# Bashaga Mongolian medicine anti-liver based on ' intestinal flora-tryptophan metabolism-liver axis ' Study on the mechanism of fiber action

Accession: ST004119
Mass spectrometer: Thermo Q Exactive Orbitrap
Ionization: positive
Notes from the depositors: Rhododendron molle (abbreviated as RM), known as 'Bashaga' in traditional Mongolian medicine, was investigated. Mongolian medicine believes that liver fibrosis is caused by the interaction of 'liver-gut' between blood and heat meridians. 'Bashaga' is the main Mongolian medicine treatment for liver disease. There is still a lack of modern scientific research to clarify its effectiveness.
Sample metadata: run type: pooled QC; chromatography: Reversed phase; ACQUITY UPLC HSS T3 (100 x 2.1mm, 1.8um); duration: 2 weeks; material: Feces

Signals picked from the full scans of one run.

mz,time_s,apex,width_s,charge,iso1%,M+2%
423.2898,589,1.6e6,6,-,-,-
463.2796,589,1.2e6,15,-,-,-
200.2275,589,1.0e6,32,-,-,-
267.2684,589,9.7e5,11,-,-,-
747.4968,589,6.0e5,24,-,-,-
813.5357,589,5.1e5,15,-,-,-
853.5114,589,4.8e5,28,2,105,-
919.5516,589,4.6e5,19,-,-,-
413.3050,589,4.3e5,19,-,-,-
875.5252,589,4.2e5,34,2,104,-
917.0744,589,3.8e5,19,2,148,-
661.7542,589,3.8e5,17,-,-,-
201.2353,589,3.8e5,41,-,-,-
425.3785,589,3.4e5,30,-,-,-
939.0870,589,3.4e5,19,-,-,-
941.5649,589,2.7e5,15,-,-,-
388.7243,589,2.2e5,15,-,-,-
443.2981,591,1.9e6,9,-,-,-
427.3034,591,1.6e6,9,-,-,-
870.5705,591,1.2e6,26,2,95,-
892.5834,591,1.0e6,19,1,52,-
633.4701,591,9.5e5,6,-,-,-
110.5222,591,8.1e5,9,-,-,-
914.5967,591,7.9e5,32,2,108,-
385.3466,591,6.9e5,11,-,-,-
936.6099,591,6.6e5,23,2,91,-
895.5628,591,6.2e5,19,2,62,-
179.1433,591,4.9e5,23,-,-,-
352.3212,591,3.7e5,15,-,-,-
959.1252,591,3.7e5,24,-,-,-
703.4707,591,3.4e5,21,-,-,-
725.4838,591,3.4e5,28,-,-,-
256.2636,591,2.9e5,11,-,-,-
961.1009,591,2.1e5,11,2,129,-
165.0913,593,6.5e5,11,-,-,-
616.0775,593,3.9e5,11,-,-,-
659.7687,593,3.7e5,32,3,87,-
645.0931,593,3.6e5,21,-,-,-
645.7616,593,1.8e5,13,-,-,-
291.2320,596,1.5e6,9,-,-,-
